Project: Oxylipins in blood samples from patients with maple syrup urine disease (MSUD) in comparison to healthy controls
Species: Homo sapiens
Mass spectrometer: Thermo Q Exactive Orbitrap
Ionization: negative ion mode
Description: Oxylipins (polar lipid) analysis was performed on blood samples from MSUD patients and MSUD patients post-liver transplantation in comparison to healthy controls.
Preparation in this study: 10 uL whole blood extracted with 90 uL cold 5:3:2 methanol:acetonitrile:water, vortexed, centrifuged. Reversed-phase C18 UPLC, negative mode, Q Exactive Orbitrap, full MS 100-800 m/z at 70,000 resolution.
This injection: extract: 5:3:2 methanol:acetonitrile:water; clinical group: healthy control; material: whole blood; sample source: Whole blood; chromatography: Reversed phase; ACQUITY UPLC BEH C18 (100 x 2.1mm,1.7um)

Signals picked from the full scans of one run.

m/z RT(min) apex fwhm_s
325.238 4.54 1.0e5 12
450.263 4.54 4.8e5 3
349.239 4.54 1.5e5 8
321.244 4.54 9.3e4 3
742.317 4.54 4.5e4 1
518.250 4.55 5.5e4 4
476.208 4.55 4.5e4 2
576.188 4.55 4.4e4 1
757.491 4.56 2.9e5 2
514.216 4.56 2.5e5 2
508.199 4.56 1.5e5 2
492.222 4.56 1.0e5 2
436.200 4.56 9.5e4 2
779.473 4.56 8.1e4 2
396.252 4.56 6.2e4 2
462.203 4.56 5.0e4 3
407.281 4.57 6.4e4 6
476.219 4.57 6.2e4 2
361.239 4.57 4.6e4 27
478.167 4.57 4.2e4 3
431.317 4.57 3.2e5 3
477.322 4.57 1.7e5 3
293.213 4.57 5.2e4 3
497.349 4.57 4.9e4 3
690.417 4.57 4.8e4 2
305.176 4.58 8.7e4 7
299.259 4.58 4.8e5 3
640.295 4.58 3.5e5 2
724.306 4.58 3.4e5 2
295.228 4.58 3.0e5 4
614.347 4.58 2.8e5 3
493.336 4.58 2.4e5 15
702.312 4.58 2.1e5 2
718.290 4.58 1.9e5 2
646.290 4.58 1.5e5 2
632.357 4.58 1.1e5 2
468.273 4.58 1.0e5 2
303.233 4.58 9.4e4 3
672.293 4.58 8.0e4 2
147.084 4.58 6.6e4 2
792.294 4.58 5.8e4 3
786.529 4.58 5.4e4 5
786.276 4.58 5.2e4 2
605.322 4.58 5.2e4 2
592.266 4.59 4.0e5 2
660.261 4.59 1.7e5 3
314.168 4.59 1.5e5 8
546.274 4.59 7.9e4 3
566.251 4.59 7.0e4 2
275.169 4.59 6.2e4 6
380.160 4.59 5.9e4 3
654.237 4.59 4.9e4 2
409.296 4.59 4.6e4 7
183.012 4.60 1.6e5 8
439.343 4.61 1.8e5 2
206.942 4.61 6.3e4 122
430.296 4.61 5.0e4 3
716.487 4.61 4.2e4 1
700.306 4.61 4.0e5 4
694.289 4.61 2.7e5 4
622.290 4.61 1.9e5 4
247.170 4.61 1.8e5 3
648.292 4.61 1.2e5 4
684.287 4.61 8.0e4 4
672.373 4.61 6.7e4 3
507.746 4.61 6.7e4 3
553.328 4.61 5.9e4 3
616.295 4.62 4.7e5 3
678.311 4.62 3.0e5 3
205.159 4.62 2.1e5 3
612.307 4.62 7.0e4 3
594.340 4.62 5.7e4 3
224.069 4.62 5.6e4 3
279.233 4.62 2.8e5 3
608.358 4.62 1.8e5 3
141.084 4.62 1.6e5 3
520.268 4.63 1.7e5 2
139.006 4.63 1.1e5 87
494.339 4.63 8.7e4 14
131.914 4.63 8.4e4 117
581.322 4.63 7.6e4 3
466.293 4.63 7.5e4 3
705.409 4.63 6.2e4 2
516.287 4.63 5.7e4 3
712.262 4.63 4.8e4 3
647.344 4.63 4.6e4 2
141.335 4.63 4.5e4 3
649.953 4.63 4.4e4 9
716.280 4.63 4.4e4 2
363.254 4.63 4.1e5 3
634.324 4.63 2.0e5 4
319.264 4.63 1.4e5 6
101.932 4.63 9.5e4 17
594.302 4.63 9.1e4 4
692.001 4.63 8.8e4 26
695.293 4.63 8.1e4 3
746.299 4.63 7.3e4 3
624.285 4.63 6.3e4 3
623.293 4.63 5.6e4 4
663.310 4.63 5.0e4 3
638.261 4.63 4.7e4 6
595.288 4.64 1.7e5 3
643.289 4.64 9.2e4 3
661.383 4.64 8.9e4 2
768.294 4.64 7.9e4 4
762.276 4.64 7.5e4 4
233.930 4.64 4.4e4 24
746.348 4.65 1.7e5 3
636.258 4.66 3.1e5 5
520.385 4.66 3.0e5 3
617.358 4.66 1.8e5 3
204.940 4.66 1.6e5 121
630.237 4.66 1.4e5 3
558.237 4.66 1.4e5 2
319.228 4.66 1.4e5 3
293.180 4.66 1.2e5 9
598.250 4.66 1.1e5 2
303.233 4.66 7.7e4 3
125.070 4.66 6.2e4 2
650.950 4.66 5.5e4 12
573.332 4.66 2.8e5 3
421.187 4.66 1.9e5 103
692.996 4.66 1.4e5 28
600.204 4.66 9.2e4 2
511.341 4.66 7.1e4 2
200.939 4.66 5.9e4 110
594.282 4.66 5.5e4 2
584.240 4.66 5.5e4 2
704.244 4.66 5.4e4 2
620.232 4.66 5.2e4 2
529.305 4.67 5.0e5 2
656.023 4.67 1.5e5 2
465.214 4.67 1.2e5 2
420.252 4.67 7.6e4 2
604.318 4.67 7.3e4 3
682.334 4.67 1.4e5 3
437.327 4.67 1.4e5 9
300.263 4.67 7.3e4 3
554.325 4.67 4.7e4 1
175.888 4.67 4.6e4 116
172.889 4.67 4.6e4 161
339.254 4.68 3.3e5 4
379.156 4.68 2.7e5 4
176.887 4.68 5.0e4 126
553.266 4.68 4.5e4 2
291.158 4.69 1.6e5 2
351.254 4.69 1.5e5 12
293.212 4.69 1.2e5 3
331.213 4.69 1.1e5 2
535.401 4.69 9.4e4 6
634.238 4.69 8.9e4 2
509.240 4.69 7.4e4 3
375.254 4.69 6.6e4 7
451.307 4.69 5.2e4 2
286.934 4.69 5.2e4 8
457.236 4.69 5.0e4 3
680.242 4.69 4.9e4 3
566.250 4.69 4.4e5 3
612.254 4.69 2.5e5 3
570.284 4.69 2.5e5 3
540.352 4.69 2.4e5 3
435.312 4.69 1.8e5 4
658.334 4.69 1.2e5 3
534.237 4.69 1.0e5 3
144.102 4.69 1.0e5 3
606.237 4.69 1.0e5 3
428.374 4.69 8.1e4 3
329.270 4.69 8.0e4 2
327.254 4.69 7.6e4 4
178.887 4.69 7.0e4 160
453.359 4.69 6.5e4 3
188.092 4.69 6.1e4 3
174.860 4.69 5.1e4 7
608.339 4.69 4.2e4 3
687.277 4.70 1.8e5 3
580.407 4.70 7.5e4 3
574.251 4.70 7.1e4 3
576.204 4.70 5.6e4 3
580.318 4.70 5.6e4 2
628.222 4.70 5.1e4 2
291.200 4.70 4.5e4 4
530.326 4.70 4.5e4 2
560.237 4.70 4.3e4 4
180.859 4.70 5.9e4 8
438.263 4.71 9.0e4 3
200.858 4.71 5.4e4 7
516.232 4.72 1.6e5 3
510.215 4.72 8.9e4 2
130.982 4.72 8.5e4 14
405.301 4.72 8.1e4 3
761.522 4.72 7.3e4 2
691.001 4.72 6.6e4 15
136.890 4.72 4.5e4 8
478.235 4.72 4.4e4 2
368.009 4.72 4.3e4 9
226.966 4.72 1.3e5 14
494.238 4.72 6.4e4 2
620.317 4.72 4.8e4 3
520.268 4.73 5.0e5 3
528.274 4.73 9.6e4 3
